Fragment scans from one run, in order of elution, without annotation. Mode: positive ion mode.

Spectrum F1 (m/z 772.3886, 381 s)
mass | 97.9746 | 116.0934 | 177.0813 | 335.7749 | 341.2537 | 389.0249 | 571.3436 | 593.2405 | 593.3188 | 772.3885
height | 0.132 | 0.150 | 0.130 | 0.130 | 0.128 | 0.134 | 0.280 | 0.150 | 0.178 | 1.000

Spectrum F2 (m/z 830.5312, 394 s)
mass | 104.0957 | 390.6926 | 445.2688 | 446.2674 | 447.2723 | 504.3419 | 505.3432 | 505.3947 | 506.3480 | 507.3468
height | 0.229 | 0.063 | 0.299 | 0.181 | 0.072 | 1.000 | 0.501 | 0.091 | 0.193 | 0.080

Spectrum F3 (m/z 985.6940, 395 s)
mass | 104.0945 | 445.2688 | 446.2664 | 482.3594 | 483.3636 | 504.3424 | 505.3444 | 505.4689 | 585.4521 | 985.6884
height | 0.213 | 0.138 | 0.088 | 0.116 | 0.067 | 1.000 | 0.293 | 0.050 | 0.067 | 0.122

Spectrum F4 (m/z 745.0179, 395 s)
mass | 104.0955 | 332.3015 | 417.3158 | 504.3402 | 504.3890 | 505.3429 | 506.3499 | 562.2997 | 730.1617 | 742.3876
height | 0.181 | 0.100 | 0.191 | 1.000 | 0.189 | 0.387 | 0.105 | 0.137 | 0.105 | 0.101

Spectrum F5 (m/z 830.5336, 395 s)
mass | 104.0957 | 399.3332 | 445.2679 | 446.2742 | 447.2723 | 490.8414 | 504.3419 | 505.3446 | 506.3419 | 506.3782
height | 0.186 | 0.053 | 0.330 | 0.072 | 0.067 | 0.060 | 1.000 | 0.222 | 0.071 | 0.056

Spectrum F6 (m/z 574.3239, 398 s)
mass | 109.0863 | 123.1053 | 124.9862 | 149.0136 | 184.0661 | 239.2323 | 257.2476 | 313.2702 | 314.2726 | 389.2988
height | 0.515 | 0.225 | 0.162 | 0.386 | 0.161 | 0.803 | 0.241 | 1.000 | 0.298 | 0.148

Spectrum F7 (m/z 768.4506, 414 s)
mass | 233.9526 | 236.2020 | 375.2494 | 460.3603 | 532.4924 | 551.8016 | 576.0876 | 597.4189 | 633.5524 | 768.4503
height | 0.048 | 0.045 | 0.045 | 0.047 | 0.047 | 0.060 | 0.052 | 0.085 | 0.054 | 1.000

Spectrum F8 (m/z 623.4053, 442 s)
mass | 93.0550 | 172.1137 | 228.1327 | 295.1608 | 312.1616 | 332.2210 | 341.1720 | 605.3890 | 606.4006 | 623.4047
height | 0.078 | 0.081 | 0.084 | 0.241 | 0.108 | 0.096 | 0.092 | 0.126 | 0.154 | 1.000

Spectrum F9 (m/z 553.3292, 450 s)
mass | 121.0526 | 129.0616 | 143.0762 | 195.1078 | 196.1155 | 206.1014 | 207.1107 | 211.1411 | 225.1566 | 235.1380
height | 0.491 | 0.527 | 0.622 | 0.622 | 0.576 | 0.485 | 0.488 | 1.000 | 0.747 | 0.476

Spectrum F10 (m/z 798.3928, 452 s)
mass | 104.0948 | 165.0879 | 166.0343 | 167.0365 | 168.0297 | 231.0547 | 466.3721 | 653.3485 | 654.3505 | 796.4903
height | 0.148 | 0.146 | 0.151 | 0.450 | 1.000 | 0.187 | 0.148 | 0.170 | 0.215 | 0.227

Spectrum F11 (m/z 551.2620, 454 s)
mass | 97.0497 | 108.0752 | 121.0897 | 146.0680 | 167.0810 | 196.8574 | 337.1018 | 448.2214 | 533.2646 | 551.2593
height | 0.140 | 0.152 | 0.162 | 0.140 | 0.156 | 0.148 | 0.231 | 0.158 | 0.142 | 1.000

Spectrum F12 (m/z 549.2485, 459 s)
mass | 142.1118 | 269.1000 | 373.2075 | 476.2192 | 493.2643 | 521.2569 | 522.2513 | 522.2923 | 530.2277 | 549.2485
height | 0.098 | 0.098 | 0.231 | 0.256 | 0.116 | 0.181 | 0.127 | 0.107 | 0.106 | 1.000

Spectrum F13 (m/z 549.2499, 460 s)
mass | 373.2098 | 420.1833 | 447.2161 | 476.2207 | 490.2293 | 521.2639 | 522.2567 | 529.2292 | 532.2404 | 549.2490
height | 0.242 | 0.160 | 0.290 | 0.237 | 0.169 | 0.325 | 0.212 | 0.203 | 0.197 | 1.000

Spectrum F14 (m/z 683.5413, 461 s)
mass | 255.8451 | 257.1823 | 351.2262 | 352.8256 | 353.2637 | 354.2696 | 355.2287 | 355.2698 | 373.2060 | 441.2549
height | 0.046 | 0.045 | 0.152 | 0.046 | 1.000 | 0.145 | 0.051 | 0.050 | 0.096 | 0.066

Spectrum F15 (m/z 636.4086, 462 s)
mass | 104.0958 | 176.0652 | 258.1029 | 269.1278 | 327.3698 | 366.1878 | 473.2834 | 520.3778 | 621.2861 | 636.4054
height | 0.151 | 0.156 | 0.245 | 0.247 | 0.153 | 0.295 | 0.166 | 0.230 | 0.194 | 1.000

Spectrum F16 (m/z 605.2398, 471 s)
mass | 473.1977 | 499.2079 | 500.2155 | 527.2055 | 545.2153 | 546.2230 | 547.2307 | 548.2406 | 603.2216 | 605.2355
height | 0.243 | 0.187 | 0.228 | 0.279 | 0.724 | 0.334 | 0.323 | 0.261 | 0.184 | 1.000

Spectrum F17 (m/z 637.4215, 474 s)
mass | 107.9516 | 296.1591 | 403.2878 | 404.2852 | 545.3613 | 559.2331 | 559.2397 | 619.2536 | 620.2539 | 637.4239
height | 0.051 | 0.058 | 0.056 | 0.045 | 0.068 | 0.050 | 0.056 | 0.122 | 0.057 | 1.000

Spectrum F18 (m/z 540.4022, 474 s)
mass | 142.9308 | 152.9619 | 201.0866 | 267.8463 | 289.0321 | 306.7665 | 326.7269 | 337.1001 | 468.9053 | 540.4012
height | 0.058 | 0.059 | 0.061 | 0.062 | 0.058 | 0.080 | 0.070 | 0.059 | 0.066 | 1.000

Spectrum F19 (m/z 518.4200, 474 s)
mass | 110.0880 | 111.0693 | 150.1183 | 180.1251 | 261.2181 | 358.3042 | 376.3161 | 377.3213 | 385.2726 | 500.4072
height | 0.258 | 0.362 | 0.290 | 0.281 | 0.232 | 0.395 | 1.000 | 0.264 | 0.250 | 0.223

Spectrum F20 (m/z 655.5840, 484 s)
mass | 337.1006 | 338.1017 | 339.2849 | 340.2872 | 341.2913
height | 0.134 | 0.029 | 1.000 | 0.276 | 0.049

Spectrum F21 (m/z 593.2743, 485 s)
mass | 461.2333 | 487.2547 | 531.2321 | 533.2510 | 533.3019 | 534.2531 | 535.2614 | 565.2885 | 591.2601 | 593.2756
height | 0.041 | 0.051 | 0.040 | 0.238 | 0.050 | 0.044 | 0.038 | 0.043 | 0.039 | 1.000

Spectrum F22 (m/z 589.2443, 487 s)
mass | 326.1663 | 343.7407 | 432.4182 | 460.2184 | 485.2214 | 491.2463 | 529.2248 | 530.2310 | 533.2472 | 589.2440
height | 0.111 | 0.108 | 0.131 | 0.176 | 0.123 | 0.115 | 0.247 | 0.182 | 0.617 | 1.000

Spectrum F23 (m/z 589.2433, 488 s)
mass | 255.1243 | 279.0850 | 459.2110 | 483.2205 | 485.2291 | 529.2167 | 530.2310 | 531.2344 | 533.2477 | 589.2454
height | 0.101 | 0.126 | 0.124 | 0.116 | 0.172 | 0.195 | 0.188 | 0.147 | 0.220 | 1.000

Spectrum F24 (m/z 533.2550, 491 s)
mass | 285.0027 | 415.1906 | 486.2067 | 500.2130 | 505.2648 | 514.2350 | 515.2454 | 516.2452 | 517.2507 | 533.2540
height | 0.062 | 0.058 | 0.112 | 0.099 | 0.134 | 0.084 | 1.000 | 0.456 | 0.076 | 0.826

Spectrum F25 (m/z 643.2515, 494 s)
mass | 121.0921 | 163.1399 | 197.1368 | 339.2113 | 497.2724 | 500.4831 | 518.4930 | 519.2509 | 630.9940 | 643.2504
height | 0.127 | 0.120 | 0.127 | 0.115 | 0.143 | 0.221 | 0.118 | 0.115 | 0.104 | 1.000

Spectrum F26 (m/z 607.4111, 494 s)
mass | 125.0531 | 196.8647 | 206.1555 | 306.0619 | 323.1933 | 467.2890 | 502.3277 | 511.5115 | 565.1479 | 607.4106
height | 0.067 | 0.089 | 0.053 | 0.053 | 0.060 | 0.092 | 0.061 | 0.059 | 0.053 | 1.000

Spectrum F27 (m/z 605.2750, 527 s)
mass | 178.0483 | 227.1167 | 335.0943 | 424.1906 | 445.2354 | 474.2424 | 545.2601 | 546.2631 | 547.2681 | 605.2759
height | 0.067 | 0.077 | 0.066 | 0.059 | 0.068 | 0.063 | 0.117 | 0.130 | 0.224 | 1.000

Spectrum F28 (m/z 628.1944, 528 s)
mass | 223.0574 | 225.0381 | 267.0001 | 285.0045 | 299.0603 | 300.0555 | 355.0681 | 357.0606 | 371.1005 | 372.0992
height | 0.460 | 0.211 | 0.216 | 0.310 | 0.530 | 0.191 | 1.000 | 0.217 | 0.357 | 0.197

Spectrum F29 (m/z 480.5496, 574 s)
mass | 80.9349 | 119.0800 | 149.0120 | 177.0841 | 255.9408 | 256.2578 | 257.2568 | 310.1107 | 350.2320 | 480.5502
height | 0.201 | 0.142 | 0.144 | 0.151 | 0.164 | 0.230 | 0.144 | 0.158 | 0.147 | 1.000

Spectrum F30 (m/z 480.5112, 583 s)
mass | 95.0101 | 141.9318 | 173.0700 | 184.8793 | 186.1844 | 228.2241 | 256.2567 | 285.2858 | 305.2069 | 480.5125
height | 0.118 | 0.099 | 0.100 | 0.141 | 0.097 | 0.202 | 0.214 | 0.109 | 0.112 | 1.000

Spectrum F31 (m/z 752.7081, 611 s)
mass | 254.8120 | 256.8100 | 372.7375 | 374.7316 | 376.7297 | 428.6989 | 430.6957 | 432.6922 | 434.6906 | 483.6964
height | 0.198 | 0.193 | 0.424 | 0.448 | 0.195 | 0.219 | 1.000 | 0.631 | 0.214 | 0.286

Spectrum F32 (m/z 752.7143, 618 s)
mass | 374.7349 | 376.7286 | 428.7016 | 430.6972 | 432.6891 | 434.6912 | 483.6960 | 485.6914 | 486.6578 | 540.6919
height | 0.500 | 0.414 | 0.581 | 0.942 | 1.000 | 0.328 | 0.397 | 0.464 | 0.497 | 0.297

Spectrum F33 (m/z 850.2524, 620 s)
mass | 297.0768 | 299.0597 | 355.0677 | 356.0688 | 357.0682 | 371.1000 | 372.0930 | 373.0977 | 432.6789 | 445.1174
height | 0.217 | 0.371 | 1.000 | 0.561 | 0.342 | 0.561 | 0.294 | 0.246 | 0.283 | 0.283

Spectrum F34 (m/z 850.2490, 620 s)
mass | 223.0610 | 355.0686 | 356.0712 | 359.0208 | 371.0981 | 372.0998 | 373.0981 | 429.0907 | 430.0895 | 445.1166
height | 0.500 | 1.000 | 0.421 | 0.408 | 0.341 | 0.234 | 0.268 | 0.450 | 0.196 | 0.244

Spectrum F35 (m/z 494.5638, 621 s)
mass | 89.0451 | 200.8470 | 263.1206 | 264.1212 | 264.8356 | 270.3165 | 271.3147 | 293.1255 | 464.8033 | 494.5629
height | 0.056 | 0.065 | 0.059 | 0.063 | 0.057 | 0.084 | 0.107 | 0.055 | 0.061 | 1.000

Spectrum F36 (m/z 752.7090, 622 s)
mass | 256.8159 | 370.7338 | 428.6904 | 430.7011 | 432.6889 | 434.6903 | 486.6581 | 487.6928 | 488.6553 | 490.6513
height | 0.219 | 0.195 | 0.207 | 0.678 | 1.000 | 0.234 | 0.221 | 0.269 | 0.458 | 0.366

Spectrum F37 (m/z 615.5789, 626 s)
mass | 167.0757 | 168.0309 | 218.9084 | 227.2004 | 256.8126 | 263.1074 | 282.0749 | 341.1691 | 405.0459 | 615.5784
height | 0.164 | 0.130 | 0.122 | 0.150 | 0.144 | 0.126 | 0.148 | 0.157 | 0.128 | 1.000

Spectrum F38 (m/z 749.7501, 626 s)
mass | 372.7333 | 374.7296 | 376.7341 | 427.7395 | 428.6974 | 430.6938 | 431.7294 | 432.6887 | 480.7397 | 483.6989
height | 0.432 | 0.595 | 0.284 | 0.324 | 0.302 | 1.000 | 0.239 | 0.819 | 0.226 | 0.228

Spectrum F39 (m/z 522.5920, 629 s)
mass | 99.1053 | 167.0400 | 168.0281 | 195.0987 | 346.9873 | 348.8709 | 419.3969 | 465.2138 | 520.5882 | 522.5938
height | 0.179 | 0.151 | 0.156 | 0.161 | 0.145 | 0.151 | 0.147 | 0.158 | 0.223 | 1.000

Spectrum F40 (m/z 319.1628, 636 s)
mass | 109.0845 | 164.0479 | 165.0986 | 213.1059 | 236.1072 | 237.1077 | 237.1353 | 261.1156 | 262.1054 | 319.1626
height | 0.136 | 0.139 | 0.155 | 0.246 | 0.181 | 0.164 | 0.160 | 0.139 | 0.169 | 1.000

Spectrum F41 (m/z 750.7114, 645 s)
mass | 372.7350 | 374.7324 | 427.7329 | 428.6947 | 430.6956 | 432.6926 | 434.6906 | 483.6989 | 485.6997 | 488.6535
height | 0.273 | 0.350 | 0.182 | 0.393 | 1.000 | 0.812 | 0.160 | 0.273 | 0.229 | 0.326

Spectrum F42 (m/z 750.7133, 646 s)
mass | 254.8212 | 256.8156 | 372.7367 | 374.7341 | 376.7330 | 425.7415 | 428.6978 | 430.6952 | 432.6920 | 434.6872
height | 0.270 | 0.281 | 0.663 | 0.361 | 0.398 | 0.467 | 0.613 | 1.000 | 0.770 | 0.252

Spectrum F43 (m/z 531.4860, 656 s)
mass | 147.0054 | 176.0592 | 195.9648 | 198.8658 | 214.8425 | 235.1131 | 253.1436 | 424.8994 | 473.2500 | 531.4819
height | 0.135 | 0.137 | 0.156 | 0.176 | 0.139 | 0.135 | 0.147 | 0.142 | 0.144 | 1.000

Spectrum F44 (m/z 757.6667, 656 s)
mass | 258.8047 | 374.7292 | 430.6920 | 432.6943 | 434.6860 | 486.6520 | 488.6562 | 492.6509 | 544.6144 | 546.6132
height | 0.279 | 0.356 | 0.605 | 0.581 | 0.611 | 0.341 | 0.572 | 1.000 | 0.270 | 0.770

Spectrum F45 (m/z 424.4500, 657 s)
mass | 80.9348 | 85.0882 | 97.0499 | 124.0259 | 142.9283 | 200.1956 | 295.2051 | 341.1399 | 422.2315 | 424.4451
height | 0.114 | 0.104 | 0.119 | 0.114 | 0.123 | 0.216 | 0.119 | 0.116 | 0.106 | 1.000

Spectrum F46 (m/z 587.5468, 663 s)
mass | 140.8892 | 147.1057 | 149.0725 | 255.0587 | 280.8368 | 322.1540 | 381.1334 | 410.1266 | 580.3182 | 587.5463
height | 0.152 | 0.159 | 0.147 | 0.149 | 0.147 | 0.149 | 0.192 | 0.156 | 0.147 | 1.000

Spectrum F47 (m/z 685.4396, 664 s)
mass | 89.0471 | 130.0126 | 206.8903 | 233.0210 | 256.8144 | 370.7743 | 540.4458 | 609.3928 | 683.4388 | 685.4367
height | 0.089 | 0.096 | 0.091 | 0.136 | 0.100 | 0.123 | 0.107 | 0.091 | 0.096 | 1.000

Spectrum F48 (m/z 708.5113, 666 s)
mass | 147.1129 | 258.8076 | 439.1955 | 495.2642 | 551.3230 | 552.3295 | 607.3907 | 608.3964 | 663.4515 | 664.4492
height | 0.126 | 0.182 | 0.127 | 0.258 | 1.000 | 0.192 | 0.708 | 0.279 | 0.958 | 0.370

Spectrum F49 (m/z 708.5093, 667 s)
mass | 495.2654 | 496.2708 | 551.3315 | 552.3285 | 607.3889 | 608.3914 | 609.3977 | 663.4438 | 664.4549 | 708.5132
height | 0.443 | 0.269 | 0.733 | 0.379 | 1.000 | 0.431 | 0.186 | 0.735 | 0.269 | 0.184

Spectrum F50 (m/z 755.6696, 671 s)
mass | 97.0660 | 198.8537 | 372.7355 | 374.7374 | 430.6958 | 432.6929 | 434.6900 | 486.6555 | 488.6561 | 490.6533
height | 0.300 | 0.309 | 0.323 | 0.277 | 0.537 | 0.554 | 0.567 | 0.540 | 1.000 | 0.603

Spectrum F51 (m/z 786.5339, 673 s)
mass | 123.0815 | 124.0756 | 198.8518 | 256.8140 | 258.8154 | 432.6927 | 448.6660 | 457.7013 | 492.6514 | 548.6090
height | 0.157 | 1.000 | 0.169 | 0.293 | 0.166 | 0.189 | 0.131 | 0.133 | 0.183 | 0.136

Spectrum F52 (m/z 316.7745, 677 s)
mass | 80.9346 | 82.9330 | 138.8989 | 145.0661 | 213.1145 | 216.0274 | 225.0697 | 255.1420 | 256.1145 | 273.1407
height | 0.565 | 0.484 | 0.565 | 0.500 | 1.000 | 0.582 | 0.484 | 0.492 | 0.680 | 0.484

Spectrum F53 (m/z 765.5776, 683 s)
mass | 254.8210 | 256.8161 | 258.8141 | 372.7354 | 430.6915 | 432.6819 | 488.6566 | 490.6577 | 548.6107 | 550.6069
height | 0.306 | 1.000 | 0.267 | 0.394 | 0.387 | 0.334 | 0.498 | 0.270 | 0.479 | 0.523

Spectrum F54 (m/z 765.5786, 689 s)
mass | 254.8195 | 372.7356 | 430.6940 | 432.6917 | 488.6555 | 546.6182 | 548.6099 | 550.6047 | 552.5986 | 606.5728
height | 0.418 | 0.279 | 0.454 | 1.000 | 0.370 | 0.363 | 0.440 | 0.454 | 0.361 | 0.269

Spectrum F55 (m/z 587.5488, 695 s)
mass | 80.9349 | 133.0769 | 147.0191 | 196.8566 | 200.8550 | 206.8835 | 235.1253 | 315.2840 | 527.0443 | 587.5496
height | 0.146 | 0.139 | 0.141 | 0.139 | 0.148 | 0.141 | 0.157 | 0.206 | 0.146 | 1.000

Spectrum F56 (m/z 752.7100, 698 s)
mass | 205.9193 | 316.7689 | 372.7423 | 374.7301 | 430.6943 | 432.6943 | 434.6951 | 486.6606 | 487.6934 | 488.6570
height | 0.208 | 0.377 | 0.307 | 0.274 | 0.507 | 1.000 | 0.260 | 0.344 | 0.282 | 0.443

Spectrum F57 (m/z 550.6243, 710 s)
mass | 147.0049 | 173.0861 | 174.0080 | 196.8622 | 198.8577 | 205.1070 | 256.8173 | 350.9659 | 548.3365 | 550.6277
height | 0.159 | 0.091 | 0.100 | 0.129 | 0.151 | 0.090 | 0.100 | 0.092 | 0.102 | 1.000

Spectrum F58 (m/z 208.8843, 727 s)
mass | 84.0495 | 107.0505 | 109.0302 | 109.0644 | 124.0787 | 147.0644 | 148.0776 | 150.0567 | 151.0576 | 207.1095
height | 0.112 | 0.128 | 0.110 | 0.125 | 0.232 | 0.108 | 0.249 | 1.000 | 0.115 | 0.119

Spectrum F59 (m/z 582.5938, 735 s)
mass | 254.8114 | 281.2889 | 282.2744 | 283.2775 | 299.3020 | 299.3313 | 300.3034 | 310.3018 | 537.5375 | 579.4994
height | 0.109 | 0.221 | 1.000 | 0.569 | 0.717 | 0.121 | 0.168 | 0.115 | 0.118 | 0.151

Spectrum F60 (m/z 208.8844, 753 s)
mass | 107.0466 | 108.0436 | 119.9594 | 148.0759 | 149.0807 | 150.0573 | 162.0904 | 165.1052 | 188.8549 | 193.1049
height | 0.382 | 0.156 | 0.170 | 0.302 | 0.349 | 1.000 | 0.165 | 0.295 | 0.163 | 0.151

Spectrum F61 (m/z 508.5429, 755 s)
mass | 82.9288 | 138.8942 | 147.0068 | 198.8524 | 256.2563 | 256.8254 | 327.2189 | 340.3728 | 415.2715 | 508.5439
height | 0.085 | 0.074 | 0.088 | 0.083 | 0.363 | 0.085 | 0.074 | 0.074 | 0.088 | 1.000

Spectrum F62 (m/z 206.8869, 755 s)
mass | 111.0826 | 116.0441 | 122.0632 | 124.0793 | 135.0925 | 136.9644 | 150.0574 | 150.0900 | 165.0600 | 166.0874
height | 0.161 | 0.163 | 0.156 | 0.267 | 0.161 | 0.154 | 1.000 | 0.183 | 0.171 | 0.176

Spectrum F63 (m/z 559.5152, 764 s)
mass | 104.0034 | 140.8984 | 215.1187 | 233.0229 | 238.1089 | 256.8126 | 377.1884 | 423.3628 | 499.2394 | 559.5126
height | 0.120 | 0.096 | 0.102 | 0.102 | 0.104 | 0.131 | 0.098 | 0.102 | 0.098 | 1.000

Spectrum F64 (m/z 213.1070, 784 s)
mass | 104.0386 | 107.0481 | 131.0514 | 145.0677 | 146.0735 | 157.0481 | 159.0650 | 173.0871 | 198.0773 | 213.1078
height | 0.177 | 0.168 | 0.375 | 0.116 | 0.167 | 0.160 | 0.129 | 0.347 | 0.160 | 1.000

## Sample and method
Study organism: Porites
Instrument: maXis
Method: maXis QTOF
Project: Coral Interface Metabolomics
